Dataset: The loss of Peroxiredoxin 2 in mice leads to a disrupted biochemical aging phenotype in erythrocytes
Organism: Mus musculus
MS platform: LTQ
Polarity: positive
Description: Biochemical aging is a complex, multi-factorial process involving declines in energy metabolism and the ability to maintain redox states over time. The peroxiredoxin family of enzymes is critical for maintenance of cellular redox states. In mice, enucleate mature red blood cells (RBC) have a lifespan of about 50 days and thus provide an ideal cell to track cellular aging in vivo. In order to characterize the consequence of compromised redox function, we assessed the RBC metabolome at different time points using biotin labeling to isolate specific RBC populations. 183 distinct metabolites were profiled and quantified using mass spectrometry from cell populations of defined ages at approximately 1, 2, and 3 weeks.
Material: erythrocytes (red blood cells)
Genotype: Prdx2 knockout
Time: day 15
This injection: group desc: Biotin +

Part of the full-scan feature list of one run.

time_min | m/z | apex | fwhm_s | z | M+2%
3.78 | 429.5 | 7.1e3 | 3 | - | -
3.78 | 167.0 | 5.9e4 | 97 | - | -
3.78 | 116.2 | 1.4e4 | 38 | - | -
3.78 | 266.1 | 1.1e4 | 4 | - | -
3.79 | 133.1 | 2.5e4 | 77 | - | -
3.79 | 132.2 | 1.3e4 | 38 | - | -
3.79 | 449.1 | 7.1e3 | 3 | - | -
3.80 | 101.2 | 6.3e4 | 2 | - | -
3.80 | 163.1 | 4.0e4 | 9 | - | -
3.80 | 118.2 | 1.7e4 | 22 | - | -
3.80 | 462.0 | 1.3e4 | 3 | 1 | -
3.80 | 292.1 | 1.2e4 | 11 | - | -
3.80 | 125.2 | 1.1e4 | 14 | - | -
3.81 | 378.0 | 6.3e4 | 2 | 1 | -
3.81 | 376.9 | 4.1e4 | 2 | - | -
3.81 | 383.2 | 2.4e4 | 3 | - | -
3.81 | 375.8 | 2.2e4 | 2 | - | -
3.81 | 360.3 | 1.1e4 | 3 | - | -
3.81 | 361.2 | 1.1e4 | 2 | - | -
3.81 | 382.2 | 8.8e3 | 3 | - | -
3.81 | 340.4 | 8.7e3 | 12 | - | -
3.81 | 319.0 | 3.5e4 | 2 | - | -
3.81 | 254.1 | 2.1e4 | 3 | - | -
3.81 | 225.1 | 1.8e4 | 21 | - | -
3.82 | 445.3 | 4.5e4 | 2 | 1 | -
3.82 | 310.1 | 1.4e4 | 2 | - | -
3.82 | 452.9 | 8.9e3 | 4 | - | -
3.82 | 408.8 | 8.7e3 | 3 | - | -
3.82 | 436.6 | 8.4e3 | 2 | - | -
3.82 | 437.3 | 7.1e3 | 2 | - | -
3.83 | 452.3 | 4.5e4 | 2 | - | -
3.83 | 162.1 | 2.4e4 | 24 | - | -
3.83 | 444.0 | 9.1e3 | 7 | - | -
3.83 | 454.9 | 8.7e3 | 3 | - | -
3.83 | 435.3 | 8.1e3 | 4 | - | -
3.84 | 453.9 | 1.1e4 | 5 | - | -
3.84 | 407.5 | 7.4e3 | 4 | - | -
3.85 | 303.0 | 1.1e4 | 8 | - | -
3.86 | 811.3 | 7.9e3 | 3 | - | -
3.86 | 410.6 | 2.2e4 | 7 | - | -
3.86 | 243.1 | 1.6e4 | 5 | - | -
3.86 | 458.3 | 7.6e3 | 3 | - | -
3.87 | 468.0 | 1.3e4 | 2 | 1 | -
3.87 | 107.2 | 1.1e4 | 61 | - | -
3.88 | 467.3 | 3.9e4 | 2 | - | -
3.88 | 148.3 | 3.2e4 | 42 | - | -
3.88 | 474.3 | 3.0e4 | 2 | - | -
3.88 | 411.6 | 2.8e4 | 20 | 1 | -
3.88 | 228.0 | 2.4e4 | 3 | - | -
3.88 | 475.0 | 1.2e4 | 3 | - | -
3.88 | 267.1 | 1.1e4 | 10 | - | -
3.88 | 142.2 | 1.0e4 | 3 | - | -
3.88 | 336.3 | 9.3e3 | 3 | - | -
3.88 | 458.9 | 8.3e3 | 3 | - | -
3.89 | 411.0 | 2.6e4 | 6 | - | -
3.89 | 335.2 | 1.0e4 | 16 | - | -
3.89 | 333.2 | 9.8e3 | 4 | - | -
3.89 | 465.7 | 9.6e3 | 3 | - | -
3.89 | 372.2 | 7.2e3 | 5 | - | -
3.89 | 319.0 | 2.0e4 | 2 | - | -
3.89 | 337.0 | 7.3e3 | 4 | - | -
3.90 | 119.1 | 1.4e4 | 39 | - | -
3.91 | 436.1 | 7.1e3 | 5 | - | -
3.91 | 305.1 | 1.1e4 | 5 | - | -
3.91 | 484.0 | 7.8e3 | 8 | 1 | -
3.92 | 211.1 | 3.9e4 | 5 | - | -
3.92 | 189.1 | 3.4e4 | 6 | - | -
3.92 | 489.4 | 3.3e4 | 2 | 1 | -
3.92 | 242.1 | 2.5e4 | 3 | - | -
3.92 | 306.1 | 1.2e4 | 7 | - | -
3.93 | 496.2 | 2.1e4 | 2 | - | -
3.93 | 496.9 | 2.1e4 | 3 | 1 | 29
3.93 | 264.1 | 1.4e4 | 13 | - | -
3.93 | 487.7 | 1.4e4 | 2 | 1 | -
3.93 | 346.1 | 1.2e4 | 5 | - | -
3.93 | 480.9 | 8.2e3 | 2 | - | -
3.93 | 353.2 | 7.8e3 | 4 | - | -
3.93 | 244.1 | 2.7e4 | 3 | - | -
3.93 | 408.6 | 7.7e3 | 8 | - | -
3.94 | 321.0 | 3.9e4 | 2 | 1 | -
3.94 | 303.2 | 2.3e4 | 2 | - | -
3.94 | 326.2 | 2.3e4 | 2 | - | -
3.94 | 327.2 | 1.5e4 | 3 | - | -
3.94 | 388.2 | 8.0e3 | 3 | - | -
3.95 | 318.9 | 5.9e4 | 2 | - | -
3.95 | 320.0 | 4.0e4 | 2 | - | -
3.95 | 301.1 | 3.2e4 | 2 | - | -
3.95 | 302.1 | 3.1e4 | 2 | - | -
3.95 | 325.3 | 2.7e4 | 4 | - | -
3.95 | 113.2 | 8.5e3 | 9 | - | -
3.95 | 386.2 | 7.3e3 | 4 | - | -
3.96 | 227.1 | 4.2e4 | 6 | - | -
3.96 | 318.1 | 2.0e4 | 2 | - | -
3.96 | 434.2 | 9.5e3 | 3 | - | -
3.96 | 387.4 | 9.0e3 | 4 | - | -
3.96 | 222.0 | 3.9e4 | 3 | - | -
3.96 | 408.3 | 8.3e3 | 4 | - | -
3.97 | 190.1 | 6.4e4 | 4 | - | -
3.97 | 172.3 | 5.5e4 | 10 | - | -
3.97 | 114.2 | 5.0e4 | 96 | - | -
3.97 | 511.3 | 3.3e4 | 2 | 1 | 11
3.97 | 523.1 | 7.6e3 | 2 | - | -
3.97 | 510.0 | 7.5e3 | 2 | - | -
3.98 | 471.1 | 5.3e4 | 2 | 1 | 11
3.98 | 518.3 | 3.1e4 | 3 | 1 | 20
3.98 | 287.1 | 1.5e4 | 3 | - | -
3.98 | 412.8 | 1.0e4 | 2 | - | -
3.98 | 154.2 | 9.7e3 | 38 | - | -
3.98 | 810.6 | 9.6e3 | 7 | - | -
3.98 | 377.2 | 9.2e3 | 4 | - | -
3.98 | 277.1 | 7.7e3 | 8 | - | -
3.98 | 440.2 | 7.6e3 | 5 | - | -
3.99 | 394.4 | 3.9e4 | 3 | - | -
4.00 | 333.0 | 1.4e4 | 2 | - | -
4.00 | 355.3 | 1.1e4 | 3 | - | -
4.00 | 345.2 | 8.8e3 | 12 | - | -
4.00 | 336.7 | 8.1e3 | 7 | - | -
4.01 | 533.2 | 2.6e4 | 2 | - | -
4.01 | 534.1 | 1.5e4 | 2 | - | -
4.01 | 540.4 | 2.6e4 | 2 | - | -
4.01 | 416.7 | 9.9e3 | 4 | - | -
4.02 | 336.2 | 9.3e3 | 7 | - | -
4.02 | 436.3 | 7.2e3 | 4 | - | -
4.03 | 425.4 | 7.5e3 | 3 | - | -
4.03 | 476.0 | 7.2e3 | 4 | - | -
4.04 | 363.2 | 8.1e3 | 3 | - | -
4.06 | 562.3 | 3.3e4 | 2 | 1 | -
4.06 | 811.1 | 7.7e3 | 8 | - | -
4.06 | 269.1 | 1.7e4 | 5 | - | -
4.06 | 413.3 | 9.5e3 | 11 | - | -
4.06 | 650.2 | 8.1e3 | 2 | - | -
4.07 | 254.1 | 3.1e4 | 3 | - | -
4.07 | 399.3 | 8.7e3 | 5 | - | -
4.07 | 483.6 | 7.1e3 | 4 | - | -
4.08 | 268.1 | 2.4e4 | 2 | - | -
4.08 | 579.8 | 1.0e4 | 2 | - | -
4.08 | 367.2 | 8.7e3 | 3 | - | -
4.08 | 420.1 | 8.5e3 | 9 | - | -
4.08 | 191.1 | 2.6e4 | 38 | - | -
4.08 | 577.2 | 1.8e4 | 2 | - | -
4.08 | 578.0 | 1.7e4 | 2 | - | -
4.08 | 359.2 | 1.3e4 | 5 | - | -
4.08 | 584.3 | 1.1e4 | 3 | - | -
4.08 | 422.1 | 9.4e3 | 1 | - | -
4.08 | 499.1 | 9.2e3 | 2 | 1 | 27
4.08 | 478.4 | 9.1e3 | 2 | - | -
4.08 | 585.1 | 9.0e3 | 3 | - | -
4.08 | 351.1 | 7.6e3 | 6 | - | -
4.11 | 356.1 | 4.5e4 | 2 | 1 | 20
4.11 | 155.1 | 3.3e4 | 70 | - | -
4.11 | 946.6 | 1.2e4 | 2 | - | -
4.11 | 599.4 | 4.0e4 | 2 | 1 | -
4.11 | 410.1 | 1.4e4 | 6 | - | -
4.12 | 606.4 | 2.2e4 | 3 | 1 | 29
4.12 | 414.2 | 1.1e4 | 3 | - | -
4.12 | 333.2 | 1.1e4 | 5 | - | -
4.12 | 337.1 | 8.5e3 | 7 | - | -
4.12 | 811.2 | 7.9e3 | 2 | - | -
4.13 | 328.1 | 1.3e4 | 4 | - | -
4.13 | 390.3 | 1.2e4 | 2 | - | -
4.13 | 946.1 | 1.1e4 | 6 | - | -
4.14 | 216.1 | 3.1e4 | 6 | - | -
4.14 | 270.0 | 3.1e4 | 2 | - | -
4.14 | 292.1 | 1.3e4 | 3 | - | -
4.14 | 294.2 | 1.1e4 | 3 | - | -
4.14 | 128.2 | 1.2e4 | 21 | - | -
4.15 | 621.5 | 2.5e4 | 2 | - | -
4.15 | 368.3 | 1.4e4 | 3 | - | -
4.15 | 369.2 | 1.1e4 | 4 | - | -
4.15 | 373.2 | 9.6e3 | 2 | - | -
4.15 | 420.3 | 7.8e3 | 3 | - | -
4.16 | 331.1 | 1.7e4 | 12 | - | -
4.16 | 628.3 | 1.4e4 | 2 | 1 | -
4.16 | 326.3 | 1.1e4 | 9 | - | -
4.16 | 810.5 | 8.6e3 | 8 | - | -
4.16 | 621.1 | 7.5e3 | 4 | - | -
4.16 | 322.2 | 1.2e4 | 6 | - | -
4.16 | 336.5 | 9.6e3 | 4 | - | -
4.16 | 812.2 | 9.5e3 | 5 | - | -
4.17 | 149.0 | 6.8e4 | 82 | - | -
4.18 | 255.0 | 4.2e4 | 3 | - | -
4.18 | 411.4 | 3.2e4 | 8 | - | -
4.18 | 226.2 | 2.2e4 | 3 | - | -
4.18 | 643.6 | 2.1e4 | 2 | - | -
4.18 | 404.4 | 1.7e4 | 3 | - | -
4.18 | 406.5 | 1.3e4 | 3 | - | -
4.18 | 440.1 | 1.1e4 | 3 | - | -
4.18 | 605.2 | 9.2e3 | 3 | - | -
4.18 | 345.1 | 8.8e3 | 5 | - | -
4.18 | 253.2 | 3.4e4 | 2 | - | -
4.18 | 643.3 | 1.5e4 | 5 | 1 | -
4.18 | 409.0 | 8.7e3 | 10 | - | -
4.19 | 391.0 | 4.2e4 | 2 | - | -
4.19 | 315.1 | 2.2e4 | 2 | - | -
4.19 | 387.8 | 1.4e4 | 2 | - | -
4.19 | 502.1 | 9.9e3 | 4 | - | -
4.20 | 389.0 | 1.9e4 | 2 | - | -
4.20 | 249.2 | 1.6e4 | 5 | - | -
4.21 | 592.0 | 5.7e4 | 1 | - | -
4.21 | 373.1 | 3.0e4 | 2 | 1 | -
